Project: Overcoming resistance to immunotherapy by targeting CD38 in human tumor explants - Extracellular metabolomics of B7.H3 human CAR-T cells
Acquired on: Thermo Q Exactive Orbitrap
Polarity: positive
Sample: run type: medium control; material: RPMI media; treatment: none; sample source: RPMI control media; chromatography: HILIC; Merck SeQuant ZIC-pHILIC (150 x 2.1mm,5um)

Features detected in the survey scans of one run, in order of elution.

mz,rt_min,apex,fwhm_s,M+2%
253.080,6.48,7.5e5,17,-
117.066,6.48,7.2e5,8,-
157.097,6.48,6.6e5,18,-
113.071,6.48,6.6e5,10,-
217.118,6.48,5.9e5,16,-
136.087,6.48,5.6e5,7,-
197.104,6.48,5.5e5,8,-
128.082,6.48,5.2e5,5,-
89.071,6.48,4.9e5,10,-
74.060,6.48,4.5e5,42,-
122.071,6.48,4.4e5,8,-
157.072,6.48,4.2e5,22,-
127.087,6.48,4.1e5,8,-
164.092,6.48,3.3e5,30,-
125.082,6.48,3.3e5,9,-
163.098,6.48,3.2e5,13,-
137.082,6.50,8.0e5,8,-
213.123,6.50,7.1e5,16,-
156.077,6.50,5.7e5,10,-
159.113,6.50,5.3e5,7,-
139.098,6.50,4.1e5,9,-
90.091,6.51,3.4e6,12,-
253.109,6.51,1.1e6,9,-
374.109,6.51,1.1e6,12,-
178.123,6.51,9.5e5,22,-
270.135,6.51,8.8e5,9,-
203.082,6.51,7.9e5,54,-
238.109,6.51,7.4e5,14,-
373.113,6.51,6.5e5,9,-
273.108,6.51,6.1e5,20,-
230.102,6.51,5.5e5,20,-
103.058,6.51,4.9e5,24,-
283.122,6.51,4.7e5,46,-
175.087,6.51,3.6e5,40,-
487.179,6.53,2.5e6,10,-
204.087,6.53,1.5e6,38,-
199.064,6.53,4.4e5,14,-
290.123,6.53,3.7e5,57,-
374.136,6.53,3.2e5,9,-
266.075,6.55,2.2e6,13,-
98.071,6.55,1.4e6,13,-
140.082,6.55,1.1e6,12,-
221.113,6.55,1.1e6,15,-
116.082,6.55,8.0e5,7,-
275.091,6.55,7.3e5,10,-
154.098,6.55,7.3e5,5,-
130.098,6.55,6.8e5,7,-
169.109,6.55,6.7e5,7,-
155.093,6.55,6.4e5,10,-
115.087,6.55,6.3e5,7,-
145.097,6.55,5.7e5,9,-
130.061,6.55,5.6e5,13,-
99.055,6.55,5.6e5,6,-
131.082,6.55,4.6e5,7,-
126.055,6.55,4.6e5,49,-
138.066,6.55,4.5e5,13,-
167.093,6.55,4.3e5,12,-
212.104,6.55,4.3e5,10,-
193.109,6.55,4.2e5,7,-
129.103,6.55,3.4e5,12,-
263.124,6.57,5.1e5,18,-
168.066,6.57,3.6e5,35,-
232.082,6.59,3.3e6,18,-
90.055,6.59,2.6e6,17,-
111.055,6.59,6.3e5,25,-
282.049,6.59,3.9e5,10,-
187.072,6.59,3.5e5,43,-
104.107,6.59,3.4e5,58,-
334.178,6.59,3.2e5,10,-
261.108,6.61,1.3e6,18,-
186.076,6.61,8.2e5,28,-
269.125,6.61,7.0e5,29,-
222.097,6.61,6.6e5,32,-
189.087,6.61,6.3e5,27,-
226.180,6.61,3.4e5,42,-
214.091,6.67,9.8e5,57,-
168.139,6.67,5.2e5,52,-
196.145,6.67,4.6e5,27,-
205.132,6.67,3.7e5,14,-
160.097,6.69,1.2e6,16,-
178.108,6.69,5.9e5,19,-
264.108,6.69,4.9e5,14,-
222.088,6.69,4.0e5,27,-
286.105,6.75,7.5e5,16,-
263.076,6.75,6.7e5,44,-
102.091,6.75,4.2e5,15,-
129.066,6.75,3.9e5,16,-
114.092,6.77,1.7e6,49,-
119.082,6.77,1.0e6,27,-
137.071,6.77,9.2e5,20,-
177.087,6.77,5.5e5,14,-
109.101,6.77,5.1e5,36,-
236.055,6.77,3.5e5,26,-
172.133,6.78,2.2e6,52,-
239.139,6.78,2.0e6,43,-
158.154,6.78,1.8e6,21,-
234.077,6.78,1.3e6,38,-
237.087,6.78,1.1e6,20,-
228.196,6.78,1.0e6,57,-
166.098,6.78,9.0e5,28,-
154.086,6.78,5.4e5,17,-
214.119,6.78,4.6e5,32,-
171.149,6.78,4.4e5,67,-
146.981,6.78,4.4e5,38,-
145.072,6.78,4.3e5,12,-
243.060,6.78,4.3e5,13,-
261.121,6.78,4.2e5,49,-
155.107,6.78,3.7e5,36,-
199.072,6.78,3.4e5,24,-
186.160,6.80,1.5e6,36,-
73.076,6.80,1.3e6,8,-
112.087,6.80,1.3e6,8,-
309.127,6.80,1.3e6,6,-
134.081,6.80,1.0e6,17,-
276.090,6.80,6.3e5,28,-
102.066,6.80,6.1e5,13,-
98.071,6.80,4.9e5,6,-
97.076,6.80,4.8e5,6,-
137.082,6.80,4.1e5,8,-
101.071,6.80,3.9e5,6,-
267.059,6.80,3.4e5,15,-
146.045,6.84,6.6e5,14,-
186.096,6.84,4.1e5,44,-
144.982,6.88,1.0e6,43,-
267.145,6.88,5.4e5,15,-
180.087,6.88,4.0e5,37,-
158.081,6.90,2.7e6,23,-
188.056,6.90,5.3e5,12,-
74.024,6.92,1.3e6,14,-
162.076,6.92,4.7e5,51,-
202.119,6.94,1.9e6,23,-
203.139,6.94,9.9e5,16,-
162.113,6.94,9.8e5,15,-
107.967,6.94,5.8e5,26,-
177.095,6.94,4.5e5,16,-
116.107,6.96,7.5e5,10,-
206.078,6.96,5.2e5,36,-
158.118,7.00,2.3e6,19,-
291.640,7.00,2.1e6,35,-
173.056,7.00,1.8e6,10,-
195.038,7.00,1.5e6,13,-
333.090,7.00,6.9e5,13,-
687.215,7.00,6.0e5,13,-
241.118,7.00,5.3e5,12,-
287.087,7.00,5.1e5,23,-
413.142,7.00,4.5e5,9,-
125.108,7.00,3.8e5,28,-
155.082,7.02,1.3e6,27,-
168.077,7.02,1.3e6,13,-
233.113,7.02,8.5e5,17,-
225.135,7.02,4.1e5,9,-
186.088,7.04,1.3e6,13,-
275.124,7.04,9.9e5,13,-
290.135,7.04,5.7e5,7,-
214.083,7.04,5.6e5,13,-
257.124,7.04,3.3e5,9,-
245.077,7.06,2.1e6,38,-
227.103,7.06,1.1e6,9,-
328.160,7.06,6.4e5,8,-
219.098,7.06,6.3e5,10,-
367.150,7.08,1.9e6,22,-
244.118,7.08,1.2e6,10,-
118.090,7.08,7.6e5,7,-
201.040,7.08,7.5e5,10,-
258.992,7.08,5.0e5,24,-
356.218,7.08,4.6e5,7,-
344.182,7.08,4.0e5,7,-
234.134,7.08,3.9e5,10,-
398.141,7.09,1.2e6,8,-
216.123,7.09,1.0e6,10,-
325.038,7.09,8.7e5,7,-
181.053,7.09,5.4e5,6,-
142.134,7.09,4.4e5,31,-
201.074,7.09,3.6e5,5,-
124.024,7.09,3.5e5,26,-
302.121,7.11,2.0e6,7,-
253.067,7.11,1.3e6,7,-
384.113,7.11,5.1e5,8,-
344.071,7.11,4.4e5,6,-
432.087,7.11,4.2e5,5,-
294.094,7.11,3.4e5,6,-
244.129,7.11,3.2e5,13,-
141.066,7.13,2.7e6,7,-
174.014,7.13,2.5e6,7,-
192.075,7.13,1.8e6,8,-
143.082,7.13,1.7e6,16,-
410.105,7.13,1.1e6,5,-
341.083,7.13,9.1e5,6,-
303.056,7.13,7.3e5,6,-
198.076,7.13,6.7e5,9,-
170.082,7.13,6.3e5,31,-
322.088,7.13,5.3e5,5,-
539.148,7.13,5.1e5,5,-
311.147,7.13,4.8e5,5,-
152.032,7.13,4.0e5,7,-
209.092,7.13,3.9e5,9,-
369.112,7.13,3.4e5,7,-
180.066,7.13,3.3e5,5,-
96.068,7.13,3.2e5,5,-
119.016,7.15,2.2e6,17,-
170.100,7.15,1.2e6,11,-
295.129,7.15,1.2e6,7,-
123.055,7.15,1.2e6,7,-
118.053,7.15,8.7e5,10,-
289.090,7.15,8.5e5,6,-
242.114,7.15,8.4e5,14,-
358.125,7.15,8.0e5,14,-
144.066,7.15,7.7e5,13,-
175.108,7.15,7.4e5,8,-
136.043,7.15,5.9e5,9,-
109.040,7.15,5.4e5,6,-
286.033,7.15,5.1e5,10,-
327.098,7.15,4.6e5,10,-
170.033,7.15,4.3e5,9,-
274.140,7.15,4.1e5,6,-
272.135,7.15,3.6e5,9,-
212.103,7.15,3.5e5,36,-
258.109,7.15,3.2e5,6,-
190.108,7.17,3.4e6,7,-
257.077,7.17,3.2e6,8,-
201.087,7.17,2.1e6,9,-
171.077,7.17,1.4e6,8,-
395.098,7.17,1.2e6,8,-
260.124,7.17,3.4e5,9,-
171.090,7.19,2.7e6,10,-
283.117,7.19,9.1e5,8,-
123.097,7.19,8.2e5,11,-
174.087,7.19,6.8e5,5,-
80.050,7.19,5.5e5,11,-
184.072,7.19,5.5e5,6,-
215.103,7.19,5.1e5,13,-
397.093,7.19,5.0e5,8,-
154.050,7.19,4.7e5,8,-
284.113,7.19,4.7e5,7,-
276.071,7.19,4.0e5,9,-
220.082,7.19,3.8e5,10,-
153.066,7.19,3.4e5,14,-
119.084,7.21,2.5e6,9,-
96.081,7.21,2.3e6,10,-
109.076,7.21,1.4e6,9,-
126.103,7.21,1.4e6,9,-
267.123,7.21,9.4e5,11,-
217.082,7.21,7.6e5,8,-
353.118,7.21,6.1e5,8,-
216.098,7.21,6.0e5,11,-
402.212,7.21,5.9e5,6,-
317.098,7.21,3.5e5,6,-
159.113,7.23,2.7e6,10,-
205.097,7.23,2.7e6,5,-
133.032,7.23,2.6e6,5,-
198.088,7.23,1.6e6,10,-
103.039,7.23,1.2e6,13,-
303.082,7.23,1.1e6,10,-
113.071,7.23,1.1e6,7,-
232.118,7.23,1.0e6,11,-
145.097,7.23,9.7e5,10,-
137.046,7.23,9.0e5,6,-
160.043,7.23,7.7e5,6,-
184.108,7.23,6.8e5,11,-
152.082,7.23,6.7e5,8,-
104.053,7.23,6.1e5,6,-
125.083,7.23,6.0e5,5,-
278.137,7.23,4.7e5,7,-
336.177,7.23,4.5e5,8,-
210.088,7.23,4.4e5,8,-
99.055,7.23,4.3e5,8,-
101.108,7.23,3.5e5,34,-
191.103,7.23,3.3e5,8,-
156.102,7.25,3.2e6,15,-
242.102,7.25,9.9e5,13,-
186.149,7.25,6.5e5,32,-
382.097,7.25,4.8e5,11,-
118.094,7.25,4.7e5,11,-
245.150,7.27,2.1e6,17,-
84.044,7.27,2.0e6,16,-
174.113,7.27,3.6e5,13,-
127.050,7.29,2.0e6,14,-
224.039,7.29,6.6e5,13,-
85.028,7.29,6.5e5,15,-
214.107,7.29,4.6e5,14,-
300.105,7.30,1.5e6,13,-
245.124,7.30,7.5e5,11,-
140.107,7.30,4.0e5,10,-
157.105,7.30,3.8e5,13,-
184.061,7.30,3.6e5,8,-
173.137,7.30,3.4e5,13,-
194.048,7.32,4.5e5,22,-
116.062,7.34,1.7e6,9,-
160.035,7.34,1.0e6,15,-
368.167,7.34,7.4e5,8,-
231.076,7.34,5.6e5,10,-
146.118,7.34,5.3e5,13,-
121.088,7.34,5.0e5,20,-
119.078,7.34,5.0e5,14,-
138.053,7.34,4.5e5,8,-
121.081,7.36,3.2e6,17,-
116.079,7.36,2.1e6,15,-
116.056,7.36,1.9e6,6,-
116.084,7.36,1.4e6,18,-
231.134,7.36,6.5e5,16,-
75.076,7.40,3.3e6,16,-
186.088,7.40,9.0e5,18,-
220.093,7.40,3.6e5,17,-
157.097,7.42,2.4e6,18,-
71.069,7.42,2.3e6,17,-
275.087,7.44,1.5e6,36,-
116.105,7.46,2.2e6,21,-
211.105,7.46,3.7e5,9,-
142.134,7.48,4.2e5,20,-
166.086,7.50,3.4e6,7,-
188.071,7.50,2.8e6,5,-
198.088,7.50,2.5e6,5,-
205.097,7.50,2.4e6,6,-
120.081,7.50,2.3e6,5,-
133.032,7.50,2.2e6,5,-
156.077,7.50,1.9e6,5,-
143.082,7.50,1.7e6,9,-
126.066,7.50,1.6e6,6,-
123.041,7.50,1.3e6,14,-
137.046,7.50,1.3e6,5,-
113.071,7.50,1.3e6,8,-
110.072,7.50,1.2e6,3,-
127.087,7.50,1.2e6,5,-
173.129,7.50,1.2e6,7,-
101.071,7.50,1.2e6,6,-
184.108,7.50,1.2e6,6,-
194.103,7.50,1.0e6,7,-
166.098,7.50,1.0e6,45,-
170.081,7.50,9.3e5,5,-
172.108,7.50,9.3e5,5,-
221.092,7.50,8.3e5,24,-
123.055,7.50,7.7e5,33,-
145.098,7.50,7.4e5,6,-
99.055,7.50,6.1e5,8,-
217.118,7.50,5.3e5,16,-
207.124,7.50,5.3e5,18,-
89.071,7.50,4.8e5,9,-
104.053,7.50,4.7e5,7,-
257.077,7.52,1.4e6,16,-
144.102,7.52,1.1e6,12,-
327.158,7.52,8.8e5,21,-
269.074,7.52,6.6e5,12,-
175.072,7.52,5.6e5,20,-
126.092,7.52,4.9e5,16,-
140.068,7.52,3.8e5,20,-
182.092,7.53,2.4e6,13,-
378.140,7.53,1.8e6,9,-
184.060,7.53,9.8e5,14,-
346.103,7.53,3.5e5,9,-
279.059,7.53,3.3e5,14,-
257.096,7.55,2.9e6,16,-
182.071,7.55,2.0e6,14,-
301.032,7.55,3.2e5,10,-
182.075,7.57,2.9e6,16,-
170.129,7.57,1.5e6,22,-
257.124,7.57,6.1e5,21,-
200.201,7.57,4.8e5,30,-
211.072,7.57,4.4e5,15,-
122.068,7.57,3.5e5,13,-
212.103,7.59,2.1e6,15,-
182.016,7.59,9.0e5,12,-
165.047,7.59,8.1e5,6,-
184.072,7.59,7.8e5,23,-
285.058,7.61,1.5e6,16,-
228.098,7.61,9.0e5,29,-
107.049,7.61,8.1e5,8,-
242.150,7.61,8.1e5,9,-
315.177,7.61,4.1e5,9,-
191.105,7.63,2.6e6,10,-
183.078,7.63,2.1e6,12,-
137.060,7.63,1.8e6,13,-
91.054,7.63,1.6e6,14,-
171.090,7.63,1.3e6,13,-
226.045,7.63,1.3e6,14,-
366.116,7.63,1.3e6,15,-
95.049,7.63,9.7e5,10,-
144.096,7.63,7.7e5,12,-
113.035,7.63,6.3e5,18,-
160.108,7.63,6.1e5,9,-
109.076,7.63,6.0e5,22,-
303.082,7.63,5.7e5,16,-
381.137,7.63,5.5e5,26,-
288.203,7.63,5.5e5,7,-
260.058,7.63,5.2e5,10,-
109.065,7.63,4.8e5,12,-
178.123,7.63,4.3e5,20,-
194.113,7.63,4.0e5,9,-
173.056,7.63,3.8e5,21,-
129.092,7.63,3.5e5,9,-
127.076,7.65,1.9e6,14,17
156.074,7.65,1.7e6,12,-
223.108,7.65,1.4e6,14,-
300.134,7.65,1.4e6,16,-
206.081,7.65,1.0e6,13,-
367.050,7.65,8.4e5,18,-
286.104,7.65,6.6e5,17,-
173.081,7.65,6.4e5,12,-
160.076,7.65,5.7e5,15,-
597.112,7.65,5.3e5,12,-
289.072,7.65,4.6e5,18,-
